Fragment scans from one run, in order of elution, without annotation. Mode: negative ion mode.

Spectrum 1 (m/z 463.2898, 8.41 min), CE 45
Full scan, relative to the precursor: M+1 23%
	396.3057 [0.293]
	395.3046 [1.000]
	377.2946 [0.043]
	247.1378 [0.032]
	105.0714 [0.030]
	96.9594 [0.033]

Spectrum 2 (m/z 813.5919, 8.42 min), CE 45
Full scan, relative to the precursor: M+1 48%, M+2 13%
	813.5920 [0.367]
	766.4720 [0.109]
	441.3276 [0.264]
	403.2439 [0.252]
	401.1922 [0.122]
	396.3078 [0.246]
	396.3015 [0.101]
	395.3041 [1.000]
	389.2645 [0.132]
	331.1911 [0.110]
	317.1784 [0.150]
	317.1685 [0.149]
	305.2442 [0.261]
	297.1816 [0.118]
	284.2651 [0.281]
	283.2613 [0.949]
	152.9946 [0.200]
	101.0249 [0.171]

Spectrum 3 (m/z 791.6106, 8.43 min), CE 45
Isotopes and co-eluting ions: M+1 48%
	485.3176 [0.037]
	473.3583 [0.088]
	403.2360 [0.110]
	397.3052 [0.038]
	396.3030 [0.053]
	395.3058 [0.104]
	378.1947 [0.052]
	365.1931 [0.046]
	331.1874 [0.051]
	284.0628 [0.179]
	283.2641 [0.041]
	283.0584 [1.000]
	269.0361 [0.114]
	268.0341 [0.355]
	251.1253 [0.061]
	195.1714 [0.039]
	152.9952 [0.074]
	78.9595 [0.048]

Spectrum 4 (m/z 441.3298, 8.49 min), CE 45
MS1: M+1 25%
	424.4766 [0.625]
	235.0947 [0.821]
	233.1131 [0.600]
	231.1012 [0.894]
	219.0992 [0.634]
	215.0717 [0.686]
	207.0647 [0.649]
	204.1949 [0.698]
	195.0632 [1.000]
	177.0582 [0.862]
	148.0517 [0.576]
	141.0930 [0.723]
	125.0622 [0.864]
	125.0589 [0.781]
	122.0336 [0.732]
	120.0559 [0.551]
	97.0266 [0.686]
	96.9604 [0.588]

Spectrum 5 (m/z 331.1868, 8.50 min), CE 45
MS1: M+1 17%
	233.1180 [0.104]
	219.1006 [0.154]
	205.0846 [0.078]
	191.0704 [0.120]
	189.0548 [0.074]
	173.0597 [0.051]
	149.0600 [0.124]
	135.0441 [0.097]
	133.0653 [0.207]
	131.0497 [0.159]
	126.0641 [0.091]
	125.0602 [1.000]
	124.0164 [0.065]
	118.0431 [0.064]
	117.0340 [0.138]
	107.0498 [0.064]
	105.0716 [0.065]
	96.0213 [0.076]

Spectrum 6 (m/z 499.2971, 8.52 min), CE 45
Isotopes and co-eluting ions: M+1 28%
	499.2990 [0.068]
	483.3045 [0.067]
	439.3070 [0.134]
	438.3027 [0.313]
	437.2993 [1.000]
	425.3003 [0.207]
	422.2708 [0.070]
	421.3032 [0.112]
	421.2708 [0.160]
	421.2637 [0.098]
	409.2675 [0.430]
	408.2539 [0.078]
	407.2906 [0.138]
	407.2523 [0.086]
	393.3094 [0.096]
	391.2929 [0.185]
	378.2835 [0.096]
	377.2798 [0.343]

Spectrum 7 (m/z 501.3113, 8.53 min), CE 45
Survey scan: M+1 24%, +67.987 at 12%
	501.3092 [0.274]
	457.3244 [0.181]
	441.2513 [0.141]
	440.3092 [0.167]
	440.2848 [0.148]
	439.3094 [0.384]
	439.3019 [0.282]
	438.3029 [1.000]
	422.2679 [0.137]
	421.3082 [0.311]
	410.2720 [0.400]
	409.2701 [0.923]
	408.2905 [0.188]
	365.2807 [0.148]
	233.0826 [0.177]
	162.0684 [0.157]
	159.0109 [0.183]
	152.9945 [0.208]

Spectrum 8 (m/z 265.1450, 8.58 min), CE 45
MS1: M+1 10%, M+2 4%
	128.9681 [0.030]
	98.9558 [0.040]
	97.9140 [0.034]
	96.9600 [1.000]
	95.9519 [0.245]
	81.9525 [0.034]
	79.9573 [0.131]

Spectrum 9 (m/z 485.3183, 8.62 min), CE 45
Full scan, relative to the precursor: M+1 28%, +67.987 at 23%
	425.2963 [0.151]
	314.2080 [0.140]
	264.1579 [0.169]
	262.1406 [0.445]
	248.1623 [0.151]
	246.1474 [0.849]
	229.1222 [0.172]
	222.0762 [0.185]
	206.0803 [0.164]
	204.1022 [0.328]
	194.0813 [0.747]
	188.0712 [0.299]
	179.0696 [0.315]
	178.0863 [0.203]
	177.0536 [0.193]
	163.0753 [0.349]
	145.0979 [0.175]
	96.9598 [1.000]

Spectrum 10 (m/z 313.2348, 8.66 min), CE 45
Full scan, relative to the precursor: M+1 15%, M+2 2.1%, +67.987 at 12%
	301.1068 [0.170]
	273.9464 [0.232]
	267.8762 [0.174]
	205.0875 [0.271]
	193.2348 [0.223]
	179.0710 [0.195]
	172.0391 [0.165]
	165.0558 [0.305]
	164.9439 [0.155]
	163.0818 [0.261]
	159.0447 [0.393]
	158.0461 [0.160]
	153.0094 [0.383]
	124.8428 [0.295]
	119.0513 [0.194]
	114.9837 [0.179]
	111.0444 [1.000]
	105.0702 [0.160]

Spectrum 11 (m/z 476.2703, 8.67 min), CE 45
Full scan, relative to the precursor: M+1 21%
	400.2805 [0.091]
	281.2517 [0.126]
	261.0717 [0.091]
	235.0419 [0.083]
	190.0253 [0.165]
	179.9940 [0.153]
	175.0723 [0.089]
	171.0111 [0.151]
	171.0060 [0.252]
	158.0572 [0.118]
	152.9953 [1.000]
	151.0766 [0.097]
	111.0478 [0.083]
	106.9812 [0.097]
	96.9606 [0.097]
	80.9646 [0.122]
	79.9563 [0.163]
	78.9596 [0.956]

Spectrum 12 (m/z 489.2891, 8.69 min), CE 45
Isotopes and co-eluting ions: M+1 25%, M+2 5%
	472.3437 [0.517]
	471.3360 [0.412]
	471.3234 [0.282]
	262.1404 [0.327]
	248.1640 [0.332]
	246.1488 [0.751]
	246.1420 [0.310]
	245.0818 [0.314]
	242.1597 [0.286]
	221.0805 [0.304]
	210.0866 [0.264]
	207.0642 [0.365]
	206.0816 [0.268]
	196.0890 [0.281]
	194.0805 [0.996]
	152.9922 [0.304]
	148.0764 [0.286]
	96.9604 [1.000]

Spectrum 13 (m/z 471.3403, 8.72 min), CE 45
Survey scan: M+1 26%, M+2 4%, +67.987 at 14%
	457.2427 [0.265]
	425.3000 [0.425]
	423.3215 [0.419]
	411.2836 [0.242]
	409.3032 [0.536]
	407.2904 [0.830]
	398.3104 [0.381]
	397.3047 [1.000]
	395.2896 [0.487]
	393.2743 [0.629]
	392.2617 [0.227]
	391.2596 [0.539]
	380.2658 [0.295]
	379.2579 [0.890]
	341.2474 [0.305]
	325.2513 [0.433]
	323.2362 [0.225]
	96.9601 [0.399]

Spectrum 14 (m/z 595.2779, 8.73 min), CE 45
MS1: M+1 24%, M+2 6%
	280.2346 [0.209]
	279.2300 [1.000]
	241.0097 [0.242]
	222.9985 [0.032]
	152.9954 [0.539]
	96.9697 [0.064]
	78.9593 [0.143]

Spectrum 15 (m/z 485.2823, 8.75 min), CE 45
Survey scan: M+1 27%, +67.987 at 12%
	455.3073 [0.093]
	425.2981 [0.075]
	424.2854 [0.458]
	423.2840 [1.000]
	411.2850 [0.078]
	408.2530 [0.085]
	407.2563 [0.167]
	394.2771 [0.129]
	393.3143 [0.103]
	393.2735 [0.177]
	377.2833 [0.072]
	377.2411 [0.103]
	349.2498 [0.072]
	337.2445 [0.079]
	295.2052 [0.162]
	256.2364 [0.180]
	152.9982 [0.142]
	96.9600 [0.585]

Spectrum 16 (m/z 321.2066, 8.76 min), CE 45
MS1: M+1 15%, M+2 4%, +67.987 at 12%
	240.0592 [0.257]
	210.0307 [0.155]
	209.0263 [0.380]
	207.0568 [0.162]
	207.0065 [0.209]
	197.0257 [0.230]
	195.0099 [0.188]
	186.0160 [0.155]
	183.0156 [0.361]
	183.0116 [1.000]
	178.0288 [0.162]
	159.0770 [0.209]
	145.0650 [0.176]
	139.1102 [0.169]
	134.0305 [0.176]
	119.0504 [0.459]
	116.9300 [0.176]
	79.9587 [0.709]

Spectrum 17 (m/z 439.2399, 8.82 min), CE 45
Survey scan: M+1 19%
	395.2893 [0.411]
	381.2768 [0.377]
	379.2585 [0.325]
	364.2333 [0.197]
	353.2498 [0.200]
	339.2296 [0.264]
	337.2513 [0.171]
	211.2051 [0.236]
	195.0678 [0.259]
	161.0973 [0.151]
	160.0741 [0.184]
	152.9946 [1.000]
	123.0808 [0.177]
	123.0099 [0.367]
	110.0022 [0.167]
	96.9693 [0.164]
	79.9561 [0.161]
	78.9591 [0.666]

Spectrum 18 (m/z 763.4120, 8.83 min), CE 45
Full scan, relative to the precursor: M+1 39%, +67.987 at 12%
	613.3588 [0.281]
	570.3749 [0.287]
	569.3730 [0.319]
	496.2651 [0.300]
	473.3248 [1.000]
	455.3427 [0.480]
	361.1949 [0.324]
	283.2596 [0.651]
	269.2437 [0.219]
	266.1478 [0.358]
	265.1469 [0.286]
	255.2328 [0.521]
	241.0095 [0.657]
	237.1080 [0.273]
	196.0382 [0.291]
	182.0597 [0.240]
	152.9968 [0.348]
	113.0228 [0.366]

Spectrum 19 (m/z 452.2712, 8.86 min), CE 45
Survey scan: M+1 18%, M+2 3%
	388.2554 [0.097]
	387.2498 [0.698]
	343.2553 [0.128]
	327.2310 [0.062]
	325.2159 [0.099]
	313.2156 [0.122]
	283.2067 [0.068]
	271.1671 [0.106]
	253.0827 [0.061]
	249.0380 [0.064]
	245.1549 [0.069]
	171.0052 [0.258]
	152.9963 [0.521]
	150.9807 [0.064]
	122.9854 [0.062]
	96.9688 [0.337]
	96.9595 [0.097]
	78.9592 [1.000]

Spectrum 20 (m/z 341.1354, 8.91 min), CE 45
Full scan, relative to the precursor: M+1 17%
	191.0335 [0.252]
	189.0546 [0.141]
	179.0358 [0.144]
	175.0766 [0.114]
	175.0045 [0.122]
	165.0207 [0.194]
	163.0379 [0.383]
	151.0026 [0.370]
	149.0952 [0.213]
	149.0241 [0.352]
	124.0178 [0.115]
	123.0457 [0.167]
	121.0281 [0.135]
	120.0531 [0.154]
	119.0508 [1.000]
	109.0655 [0.289]
	96.0227 [0.112]
	81.0350 [0.189]

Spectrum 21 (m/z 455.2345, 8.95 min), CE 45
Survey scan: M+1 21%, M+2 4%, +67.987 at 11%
	437.3000 [0.057]
	427.2809 [0.049]
	411.3199 [0.114]
	409.3062 [0.221]
	396.2928 [0.076]
	395.2889 [0.200]
	393.2737 [0.110]
	391.2950 [0.158]
	379.2585 [0.055]
	377.2776 [0.046]
	377.2426 [0.073]
	375.2646 [0.054]
	355.2610 [0.066]
	343.2602 [0.054]
	327.2628 [0.051]
	326.2526 [0.193]
	325.2499 [1.000]
	323.2342 [0.130]

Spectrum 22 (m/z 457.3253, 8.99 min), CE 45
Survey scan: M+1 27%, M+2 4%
	457.3246 [0.510]
	437.2999 [0.069]
	427.2779 [0.068]
	411.3202 [0.113]
	410.3094 [0.076]
	409.3051 [0.217]
	396.2932 [0.079]
	395.2900 [0.226]
	393.2746 [0.115]
	391.2953 [0.131]
	379.2583 [0.072]
	377.2800 [0.051]
	377.2427 [0.087]
	355.2591 [0.081]
	326.2536 [0.233]
	325.2500 [1.000]
	323.2336 [0.134]
	191.1068 [0.061]

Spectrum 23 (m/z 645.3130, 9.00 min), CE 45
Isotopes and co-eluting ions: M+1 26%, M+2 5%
	311.1648 [0.051]
	255.2306 [0.075]
	172.0092 [0.032]
	171.0057 [1.000]
	162.9797 [0.033]
	152.9953 [0.737]
	96.9695 [0.130]
	78.9592 [0.777]

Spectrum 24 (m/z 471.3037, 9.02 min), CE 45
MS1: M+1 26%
	457.2437 [0.132]
	411.3090 [0.067]
	410.3087 [0.366]
	409.3052 [1.000]
	408.2928 [0.048]
	407.2885 [0.150]
	398.3086 [0.040]
	397.3054 [0.065]
	395.2924 [0.062]
	394.2808 [0.108]
	393.2734 [0.334]
	391.2583 [0.039]
	379.2591 [0.080]
	365.2425 [0.038]
	363.2277 [0.076]
	325.2507 [0.048]
	205.1578 [0.121]
	96.9601 [0.038]

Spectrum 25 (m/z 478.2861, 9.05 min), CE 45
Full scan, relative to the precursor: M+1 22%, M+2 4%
	444.8181 [0.041]
	336.1225 [0.039]
	255.2289 [0.098]
	253.2153 [0.043]
	245.0425 [0.033]
	211.2213 [0.039]
	207.0836 [0.037]
	199.7892 [0.033]
	193.0874 [0.034]
	185.0597 [0.073]
	171.0048 [0.224]
	152.9957 [0.574]
	148.0911 [0.041]
	125.0615 [0.037]
	111.0434 [0.060]
	96.9697 [0.251]
	96.9607 [0.048]
	78.9592 [1.000]

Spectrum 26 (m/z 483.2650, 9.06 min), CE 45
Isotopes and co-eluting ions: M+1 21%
	256.2343 [0.193]
	255.2312 [1.000]
	152.9957 [0.331]
	96.9601 [0.079]
	78.9588 [0.064]

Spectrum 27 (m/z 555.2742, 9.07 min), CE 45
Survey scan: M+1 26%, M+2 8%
	413.3356 [0.319]
	256.2316 [0.358]
	255.2290 [0.692]
	227.2001 [0.841]
	225.0045 [0.535]
	152.9959 [0.565]
	152.9868 [0.536]
	152.9834 [0.316]
	148.9920 [0.925]
	136.9916 [0.333]
	134.9745 [0.646]
	122.9743 [0.323]
	113.0653 [0.333]
	96.9607 [0.368]
	94.9827 [0.323]
	80.9653 [1.000]
	79.9564 [0.620]
	78.9593 [0.562]

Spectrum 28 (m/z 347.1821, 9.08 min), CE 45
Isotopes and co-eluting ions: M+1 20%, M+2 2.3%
	199.0788 [0.058]
	187.0354 [0.072]
	181.0494 [1.000]
	177.0175 [0.057]
	163.0388 [0.495]
	153.0545 [0.056]
	151.0411 [0.183]
	145.1008 [0.054]
	137.0614 [0.064]
	135.0462 [0.088]
	111.0450 [0.711]
	110.0007 [0.097]
	109.0653 [0.200]
	98.0026 [0.083]
	96.0210 [0.071]
	94.0423 [0.075]
	93.0722 [0.067]
	82.0052 [0.061]

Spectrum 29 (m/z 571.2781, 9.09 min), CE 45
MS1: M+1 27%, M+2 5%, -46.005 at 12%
	556.2878 [0.039]
	484.3033 [0.064]
	426.3021 [0.049]
	279.2305 [0.064]
	272.9233 [0.036]
	267.0268 [0.039]
	256.2344 [0.175]
	255.2317 [1.000]
	241.0085 [0.350]
	238.0422 [0.036]
	191.1078 [0.036]
	152.9955 [0.621]
	127.0495 [0.039]
	117.9287 [0.119]
	116.9286 [0.085]
	100.9349 [0.049]
	96.9704 [0.051]
	78.9593 [0.180]

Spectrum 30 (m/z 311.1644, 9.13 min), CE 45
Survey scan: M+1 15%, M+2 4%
	197.0263 [0.041]
	185.0068 [0.043]
	184.0139 [0.086]
	183.0109 [1.000]
	119.0498 [0.367]

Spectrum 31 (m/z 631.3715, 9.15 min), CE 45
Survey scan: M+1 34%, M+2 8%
	631.3699 [0.098]
	556.3608 [0.105]
	555.3575 [0.262]
	512.3367 [0.033]
	511.3322 [0.073]
	510.3559 [0.092]
	509.3539 [0.221]
	483.3389 [0.032]
	457.3520 [0.049]
	456.3480 [0.301]
	455.3447 [1.000]
	454.3331 [0.072]
	453.3293 [0.221]
	438.3382 [0.055]
	437.3352 [0.139]
	407.3232 [0.035]
	113.0240 [0.157]
	85.0293 [0.129]

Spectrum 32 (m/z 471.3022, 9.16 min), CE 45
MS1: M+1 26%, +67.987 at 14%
	458.2464 [0.158]
	457.2423 [1.000]
	409.3062 [0.088]
	397.3059 [0.090]
	395.2888 [0.110]
	393.2720 [0.084]
	377.2831 [0.074]
	267.1129 [0.089]
	259.1025 [0.073]
	220.9766 [0.064]
	206.1593 [0.064]
	205.1581 [0.581]
	187.0768 [0.088]
	161.0231 [0.083]
	148.0525 [0.075]
	125.0606 [0.066]
	96.9590 [0.114]
	95.0150 [0.060]

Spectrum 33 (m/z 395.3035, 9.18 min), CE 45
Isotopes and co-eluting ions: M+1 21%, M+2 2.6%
	395.3043 [1.000]
	387.9540 [0.072]
	376.2894 [0.098]
	354.2459 [0.120]
	274.2708 [0.175]
	261.7693 [0.098]
	246.0507 [0.076]
	237.1216 [0.080]
	219.0634 [0.096]
	217.0534 [0.082]
	197.0247 [0.090]
	183.0118 [0.329]
	182.1869 [0.070]
	172.0496 [0.098]
	159.0795 [0.096]
	134.9044 [0.072]
	126.8820 [0.094]
	97.9502 [0.088]

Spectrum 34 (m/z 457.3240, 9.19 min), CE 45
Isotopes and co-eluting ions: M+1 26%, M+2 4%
	457.3242 [0.542]
	455.3094 [0.279]
	411.3193 [0.270]
	410.3087 [0.082]
	409.3049 [0.301]
	396.2918 [0.290]
	395.2891 [1.000]
	393.2733 [0.235]
	391.2932 [0.167]
	379.2580 [0.171]
	377.2777 [0.113]
	375.2641 [0.082]
	361.2480 [0.097]
	356.2632 [0.093]
	355.2588 [0.351]
	353.2433 [0.112]
	326.2519 [0.111]
	325.2489 [0.457]

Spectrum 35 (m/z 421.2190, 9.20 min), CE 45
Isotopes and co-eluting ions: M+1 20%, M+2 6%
	247.0972 [0.032]
	227.1999 [0.065]
	217.0313 [0.034]
	210.0269 [0.034]
	194.1267 [0.041]
	182.0737 [0.036]
	161.0543 [0.058]
	127.1126 [0.182]
	88.9718 [0.049]
	82.9608 [0.051]
	81.0008 [0.039]
	80.9651 [1.000]
	80.0497 [0.031]

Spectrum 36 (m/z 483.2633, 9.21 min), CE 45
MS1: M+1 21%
	257.2357 [0.044]
	256.2336 [0.167]
	255.2300 [1.000]
	153.9988 [0.034]
	152.9954 [0.789]
	150.9799 [0.057]
	96.9687 [0.033]
	78.9588 [0.219]

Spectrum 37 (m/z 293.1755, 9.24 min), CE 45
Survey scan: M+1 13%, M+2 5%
	142.9370 [0.040]
	131.0614 [0.035]
	118.0403 [0.030]
	98.9569 [0.050]
	96.9596 [1.000]
	95.9521 [0.112]
	79.9571 [0.162]

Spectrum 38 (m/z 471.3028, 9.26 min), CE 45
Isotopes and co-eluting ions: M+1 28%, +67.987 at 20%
	458.2492 [0.400]
	457.2474 [0.435]
	457.2387 [0.787]
	443.2285 [0.128]
	410.3087 [0.164]
	407.3237 [0.123]
	395.2916 [0.192]
	365.2813 [0.141]
	312.2431 [0.137]
	301.1330 [0.147]
	213.0526 [0.146]
	209.9245 [0.123]
	206.1596 [0.267]
	205.1577 [1.000]
	189.1263 [0.244]
	137.0594 [0.121]
	125.0609 [0.170]
	96.9601 [0.280]

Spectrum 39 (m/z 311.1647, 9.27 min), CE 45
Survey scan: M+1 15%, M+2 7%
	197.0270 [0.044]
	185.0067 [0.046]
	184.0144 [0.121]
	183.0108 [1.000]
	120.0535 [0.035]
	119.0498 [0.390]

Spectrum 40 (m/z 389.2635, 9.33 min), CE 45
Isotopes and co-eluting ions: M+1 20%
	345.2779 [0.084]
	344.2642 [0.047]
	343.2584 [0.200]
	327.2638 [0.041]
	327.2361 [0.044]
	315.2664 [0.044]
	311.2329 [0.066]
	309.2182 [0.051]
	301.2463 [0.053]
	281.1875 [0.060]
	259.2011 [0.106]
	255.1727 [0.040]
	250.2204 [0.037]
	233.1921 [0.038]
	201.1238 [0.050]
	183.0109 [1.000]
	121.0633 [0.045]
	119.0489 [0.114]

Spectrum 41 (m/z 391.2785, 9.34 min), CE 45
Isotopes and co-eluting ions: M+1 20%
	347.2815 [0.035]
	343.2601 [0.032]
	197.0255 [0.050]
	184.0139 [0.094]
	183.0106 [1.000]
	119.0496 [0.194]

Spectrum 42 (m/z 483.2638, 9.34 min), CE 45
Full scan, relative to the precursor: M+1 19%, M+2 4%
	442.3357 [0.086]
	441.3311 [1.000]
	439.3136 [0.078]
	437.3002 [0.040]
	421.3062 [0.048]
	395.2873 [0.068]
	393.3128 [0.057]
	377.2770 [0.045]
	375.2625 [0.050]
	256.2345 [0.127]
	255.2300 [0.770]
	237.2168 [0.037]
	153.9955 [0.041]
	152.9957 [0.441]
	150.9797 [0.054]
	96.9694 [0.037]
	96.9603 [0.099]
	78.9594 [0.141]

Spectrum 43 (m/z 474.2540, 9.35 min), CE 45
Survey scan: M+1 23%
	458.2467 [0.083]
	457.2422 [0.257]
	457.2022 [0.038]
	401.1774 [0.058]
	281.2467 [0.054]
	269.0922 [0.062]
	267.1128 [0.041]
	245.1156 [0.037]
	227.0462 [0.039]
	206.1623 [0.144]
	205.1585 [1.000]
	191.1069 [0.088]
	189.1277 [0.159]
	180.0794 [0.038]
	165.0550 [0.208]
	163.1123 [0.109]
	149.0965 [0.199]
	78.9582 [0.058]

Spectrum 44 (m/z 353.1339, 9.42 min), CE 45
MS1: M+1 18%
	217.1581 [0.244]
	210.0242 [0.176]
	201.0143 [0.176]
	199.9791 [0.366]
	197.0259 [0.321]
	183.1698 [0.160]
	181.9971 [0.260]
	167.0520 [0.191]
	161.0959 [0.244]
	146.0392 [0.137]
	146.0299 [0.159]
	143.0861 [0.176]
	131.0710 [0.405]
	119.0493 [1.000]
	111.0468 [0.176]
	108.0207 [0.181]
	98.9577 [0.282]
	96.9591 [0.206]

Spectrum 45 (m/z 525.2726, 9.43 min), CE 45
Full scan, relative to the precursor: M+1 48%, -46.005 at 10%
	458.2885 [0.064]
	457.3226 [0.270]
	457.2871 [0.100]
	427.2816 [0.101]
	381.2716 [0.156]
	369.0710 [0.056]
	362.0615 [0.070]
	325.1832 [0.078]
	316.1329 [0.066]
	256.2335 [0.110]
	255.2312 [1.000]
	242.2440 [0.064]
	219.1717 [0.065]
	195.0645 [0.060]
	183.0117 [0.129]
	152.9961 [0.348]
	123.0833 [0.056]
	78.9595 [0.070]

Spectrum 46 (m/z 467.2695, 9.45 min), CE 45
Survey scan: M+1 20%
	239.2360 [0.179]
	237.2195 [0.089]
	171.0052 [0.043]
	167.0117 [0.043]
	153.9989 [0.040]
	152.9950 [1.000]
	150.9792 [0.065]
	96.9700 [0.091]
	96.9594 [0.034]
	78.9592 [0.357]

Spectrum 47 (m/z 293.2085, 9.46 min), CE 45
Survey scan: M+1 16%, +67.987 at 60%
	259.0931 [0.211]
	210.0203 [0.092]
	179.0418 [0.092]
	163.0838 [0.084]
	150.0334 [0.060]
	138.0445 [0.064]
	135.0451 [0.060]
	132.0658 [0.104]
	120.0581 [0.084]
	117.0467 [0.080]
	98.9545 [0.068]
	96.9602 [1.000]
	92.9783 [0.072]
	80.9815 [0.078]
	80.9653 [0.076]

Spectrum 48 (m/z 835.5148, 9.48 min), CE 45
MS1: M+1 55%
	553.2667 [0.045]
	391.2200 [0.036]
	361.1967 [0.107]
	329.2453 [0.037]
	284.2650 [0.159]
	283.2612 [0.644]
	282.2488 [0.238]
	281.2456 [1.000]
	279.2297 [0.047]
	256.2343 [0.209]
	255.2305 [0.979]
	253.2145 [0.059]
	242.0119 [0.034]
	241.0099 [0.376]
	222.9997 [0.106]
	152.9949 [0.344]
	96.9687 [0.039]
	78.9590 [0.108]

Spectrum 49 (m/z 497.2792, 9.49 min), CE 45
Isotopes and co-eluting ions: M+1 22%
	407.2923 [0.444]
	405.2727 [0.146]
	392.2618 [0.147]
	391.2586 [0.131]
	389.2784 [0.117]
	270.2487 [0.203]
	269.2450 [1.000]
	203.1430 [0.070]
	195.0652 [0.095]
	191.0685 [0.076]
	189.1259 [0.098]
	181.1021 [0.083]
	179.0696 [0.082]
	152.9959 [0.398]
	140.0139 [0.105]
	137.0939 [0.101]
	96.9600 [0.244]
	78.9585 [0.144]

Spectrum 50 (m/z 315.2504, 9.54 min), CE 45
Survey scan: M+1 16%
	245.0838 [0.312]
	206.0536 [0.312]
	205.0840 [0.458]
	197.0604 [0.395]
	186.0395 [0.312]
	165.0514 [0.312]
	162.0229 [0.812]
	145.0304 [0.456]
	135.0449 [0.625]
	133.0641 [0.833]
	122.0379 [0.500]
	119.0504 [0.438]
	117.0354 [1.000]
	111.0431 [0.372]
	105.0711 [0.854]
	91.0540 [0.667]
	82.0066 [0.625]
	65.0027 [0.333]

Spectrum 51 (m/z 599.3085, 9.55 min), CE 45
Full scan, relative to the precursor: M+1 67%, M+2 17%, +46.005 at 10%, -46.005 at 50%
	315.0445 [0.034]
	284.2645 [0.288]
	283.2610 [1.000]
	279.2269 [0.034]
	275.1285 [0.033]
	255.2276 [0.034]
	242.2184 [0.100]
	241.2143 [0.340]
	241.0095 [0.255]
	223.0003 [0.032]
	196.0365 [0.032]
	152.9950 [0.497]
	96.9700 [0.040]
	78.9586 [0.143]

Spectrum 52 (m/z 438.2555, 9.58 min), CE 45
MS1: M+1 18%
	408.2316 [0.033]
	393.2759 [0.032]
	242.2191 [0.153]
	241.2151 [1.000]
	223.2062 [0.041]
	217.7984 [0.036]
	196.0399 [0.062]
	196.0344 [0.075]
	183.0117 [0.085]
	167.9545 [0.032]
	152.9946 [0.190]
	140.0112 [0.248]
	121.9999 [0.052]
	98.0549 [0.031]
	78.9614 [0.107]
	78.9587 [0.299]

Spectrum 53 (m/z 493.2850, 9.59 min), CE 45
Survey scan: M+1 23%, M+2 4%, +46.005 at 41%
	269.2452 [0.145]
	171.0056 [0.047]
	167.0103 [0.070]
	153.9984 [0.044]
	152.9954 [1.000]
	150.9796 [0.040]
	96.9697 [0.045]
	96.9597 [0.065]
	78.9591 [0.334]

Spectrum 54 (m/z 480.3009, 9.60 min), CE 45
	433.3332 [0.035]
	339.9881 [0.032]
	259.0924 [0.045]
	256.2361 [0.035]
	255.2292 [0.259]
	244.0332 [0.033]
	227.1075 [0.039]
	171.0052 [0.094]
	152.9955 [0.325]
	148.0545 [0.031]
	109.0662 [0.036]
	98.9535 [0.041]
	96.9600 [1.000]
	79.9577 [0.053]
	78.9583 [0.149]

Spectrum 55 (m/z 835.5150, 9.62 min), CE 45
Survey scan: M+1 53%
	391.2200 [0.044]
	297.0341 [0.049]
	284.2638 [0.109]
	283.2610 [0.615]
	282.2497 [0.225]
	281.2454 [0.953]
	280.2332 [0.039]
	279.2300 [0.056]
	259.0220 [0.044]
	256.2339 [0.208]
	255.2303 [1.000]
	241.0096 [0.375]
	223.0003 [0.087]
	152.9952 [0.270]
	78.9593 [0.078]

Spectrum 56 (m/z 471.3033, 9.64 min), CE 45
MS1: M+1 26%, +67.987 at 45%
	457.2433 [0.375]
	410.3080 [0.255]
	409.3037 [1.000]
	408.2931 [0.242]
	407.2894 [0.215]
	397.3065 [0.140]
	395.2876 [0.126]
	393.2738 [0.241]
	392.3004 [0.071]
	391.2939 [0.171]
	391.2563 [0.062]
	379.2578 [0.089]
	375.2607 [0.056]
	205.1584 [0.333]
	189.1281 [0.073]
	163.1106 [0.098]
	121.0665 [0.062]
	83.0494 [0.059]

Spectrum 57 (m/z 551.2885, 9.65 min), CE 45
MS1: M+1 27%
	455.3116 [0.032]
	400.0399 [0.039]
	282.2499 [0.206]
	281.2449 [1.000]
	279.2284 [0.051]
	256.2350 [0.039]
	255.2314 [0.362]
	241.2148 [0.089]
	209.0215 [0.036]
	152.9954 [0.379]
	100.9333 [0.277]
	99.9247 [0.076]
	78.9586 [0.073]

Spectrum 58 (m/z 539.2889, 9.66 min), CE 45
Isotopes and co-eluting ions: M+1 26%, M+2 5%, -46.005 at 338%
	410.3053 [0.043]
	409.3005 [0.038]
	405.2723 [0.054]
	256.2350 [0.154]
	256.2285 [0.048]
	255.2307 [1.000]
	153.9986 [0.045]
	152.9934 [0.079]
	79.9585 [0.042]
	78.9596 [0.033]

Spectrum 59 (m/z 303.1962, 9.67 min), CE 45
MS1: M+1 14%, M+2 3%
	217.0841 [0.041]
	207.0691 [0.132]
	205.1170 [0.065]
	201.8763 [0.044]
	187.0752 [0.053]
	175.0412 [0.041]
	132.9962 [0.073]
	128.9977 [0.073]
	119.9899 [0.056]
	119.9841 [0.070]
	96.9590 [0.150]
	95.9544 [0.044]
	84.9293 [0.144]
	81.9531 [0.059]
	81.1007 [0.047]
	80.9645 [0.223]
	79.9569 [1.000]

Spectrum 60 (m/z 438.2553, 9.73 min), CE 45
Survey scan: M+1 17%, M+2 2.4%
	310.2593 [0.103]
	242.2187 [0.231]
	241.2158 [0.917]
	219.9727 [0.103]
	218.9732 [0.776]
	215.9157 [0.105]
	211.0475 [0.096]
	201.0914 [0.110]
	197.0329 [0.123]
	196.0367 [0.117]
	189.1261 [0.132]
	184.0141 [0.142]
	183.0111 [1.000]
	171.0124 [0.139]
	152.9957 [0.220]
	140.0125 [0.294]
	99.9256 [0.500]
	78.9591 [0.406]

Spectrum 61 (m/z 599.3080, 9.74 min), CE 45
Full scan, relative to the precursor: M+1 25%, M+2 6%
	284.2640 [0.218]
	283.2610 [1.000]
	241.0094 [0.227]
	152.9954 [0.397]
	96.9694 [0.040]
	78.9592 [0.121]

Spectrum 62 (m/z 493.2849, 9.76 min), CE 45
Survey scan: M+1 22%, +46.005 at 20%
	269.2513 [0.037]
	269.2429 [0.033]
	265.2504 [0.101]
	255.2250 [0.037]
	239.7627 [0.034]
	152.9950 [1.000]
	150.9807 [0.032]
	124.0070 [0.035]
	110.9857 [0.064]
	96.9698 [0.070]
	96.9606 [0.348]
	78.9592 [0.427]

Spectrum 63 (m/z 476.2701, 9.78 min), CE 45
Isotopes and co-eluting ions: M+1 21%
	459.2503 [0.031]
	280.2330 [0.263]
	279.2308 [1.000]
	261.2245 [0.044]
	214.0471 [0.048]
	196.0360 [0.155]
	184.0132 [0.036]
	177.0918 [0.034]
	166.0280 [0.101]
	152.9947 [0.334]
	140.0111 [0.458]
	122.0014 [0.190]
	96.9706 [0.046]
	96.9599 [0.098]
	78.9589 [0.619]

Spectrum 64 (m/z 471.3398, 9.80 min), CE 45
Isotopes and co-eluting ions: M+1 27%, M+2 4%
	471.3465 [0.090]
	471.3372 [0.131]
	458.2486 [0.291]
	457.2454 [0.847]
	407.2928 [0.112]
	395.2884 [0.146]
	392.2649 [0.092]
	391.2545 [0.255]
	379.2598 [0.110]
	363.2288 [0.095]
	348.2021 [0.098]
	295.1276 [0.115]
	267.1136 [0.105]
	217.1596 [0.503]
	206.1621 [0.162]
	205.1586 [1.000]
	189.1265 [0.157]
	175.1130 [0.172]

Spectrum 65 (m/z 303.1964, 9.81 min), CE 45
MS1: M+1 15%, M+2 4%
	175.0395 [0.041]
	149.0599 [0.061]
	147.0118 [0.065]
	144.0619 [0.072]
	132.9954 [0.126]
	120.9931 [0.039]
	119.9886 [1.000]
	93.9736 [0.041]
	82.0611 [0.050]
	81.9540 [0.109]
	80.9642 [0.161]
	79.9579 [0.450]

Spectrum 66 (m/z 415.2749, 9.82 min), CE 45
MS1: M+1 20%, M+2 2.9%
	402.1854 [0.232]
	401.1835 [1.000]
	386.1598 [0.049]
	385.1620 [0.064]
	385.1543 [0.213]
	384.1450 [0.049]
	289.0516 [0.165]
	251.0821 [0.073]
	233.0876 [0.071]
	211.0542 [0.070]
	206.1580 [0.049]
	205.1601 [0.286]
	205.1556 [0.294]
	190.1254 [0.048]
	189.1305 [0.051]
	189.1235 [0.114]
	149.0980 [0.139]
	133.0644 [0.127]

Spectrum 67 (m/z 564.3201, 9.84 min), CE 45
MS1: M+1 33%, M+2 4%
	282.2485 [0.051]
	281.2458 [0.225]
	280.2330 [0.213]
	279.2298 [1.000]
	255.2309 [0.034]
	224.0678 [0.048]
	168.0424 [0.045]
	152.9953 [0.100]
	78.9592 [0.073]

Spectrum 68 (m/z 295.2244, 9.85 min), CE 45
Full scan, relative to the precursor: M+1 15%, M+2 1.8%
	281.0558 [0.215]
	183.0153 [0.327]
	183.0112 [1.000]
	169.0306 [0.226]
	165.0940 [0.183]
	133.0302 [0.150]
	131.0153 [0.193]
	119.0507 [0.279]
	113.0631 [0.440]
	108.0189 [0.161]
	96.9594 [0.172]
	95.0673 [0.191]
	79.9575 [0.183]
	78.9587 [0.172]

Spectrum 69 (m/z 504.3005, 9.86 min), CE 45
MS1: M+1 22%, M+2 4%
	393.2088 [0.221]
	390.9774 [0.234]
	337.1437 [0.197]
	280.2370 [0.219]
	280.2301 [0.221]
	279.2334 [1.000]
	279.2251 [0.197]
	273.1055 [0.175]
	205.1557 [0.200]
	165.0283 [0.328]
	164.0382 [0.255]
	163.0355 [0.208]
	163.0311 [0.511]
	152.9955 [0.249]
	118.9304 [0.258]
	96.9605 [0.223]
	96.9572 [0.263]
	68.9328 [0.169]

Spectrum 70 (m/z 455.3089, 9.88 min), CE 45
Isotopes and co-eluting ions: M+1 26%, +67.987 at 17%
	455.3039 [0.264]
	409.3129 [0.195]
	395.2823 [0.149]
	394.2724 [0.239]
	393.2773 [0.177]
	393.2710 [0.199]
	379.2585 [0.153]
	377.2785 [1.000]
	361.2861 [0.172]
	361.2444 [0.231]
	291.1731 [0.146]
	233.1927 [0.190]
	217.0904 [0.164]
	177.0908 [0.142]
	164.1126 [0.138]
	160.0832 [0.168]
	152.0469 [0.130]
	125.0617 [0.153]

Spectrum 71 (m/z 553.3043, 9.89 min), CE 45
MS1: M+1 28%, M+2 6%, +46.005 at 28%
	256.2339 [0.197]
	255.2309 [1.000]
	152.9949 [0.234]
	78.9596 [0.070]

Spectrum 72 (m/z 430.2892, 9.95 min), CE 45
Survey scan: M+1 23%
	290.1791 [0.345]
	231.1388 [0.321]
	228.1132 [0.304]
	215.1389 [0.362]
	205.0826 [0.280]
	201.0563 [0.353]
	195.0622 [1.000]
	179.0676 [0.810]
	176.0045 [0.427]
	175.0591 [0.312]
	171.0414 [0.337]
	163.0759 [0.485]
	162.0346 [0.460]
	151.1007 [0.329]
	137.0574 [0.436]
	113.0615 [0.345]
	111.0450 [0.822]
	106.0441 [0.427]

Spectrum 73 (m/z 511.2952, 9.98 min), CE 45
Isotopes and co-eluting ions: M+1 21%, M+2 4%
	284.2650 [0.158]
	283.2614 [1.000]
	265.2516 [0.033]
	152.9955 [0.699]
	150.9792 [0.031]
	96.9700 [0.039]
	78.9594 [0.170]

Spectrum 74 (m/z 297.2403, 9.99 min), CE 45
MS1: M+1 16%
	250.0289 [0.523]
	231.0695 [0.341]
	217.0486 [0.455]
	203.0356 [0.636]
	189.0468 [0.750]
	189.0199 [0.341]
	188.0451 [0.932]
	184.0142 [0.591]
	183.0132 [0.659]
	135.0076 [1.000]
	135.0034 [0.270]
	119.0518 [0.432]
	114.0418 [0.523]

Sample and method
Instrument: Waters SYNAPT G2-S
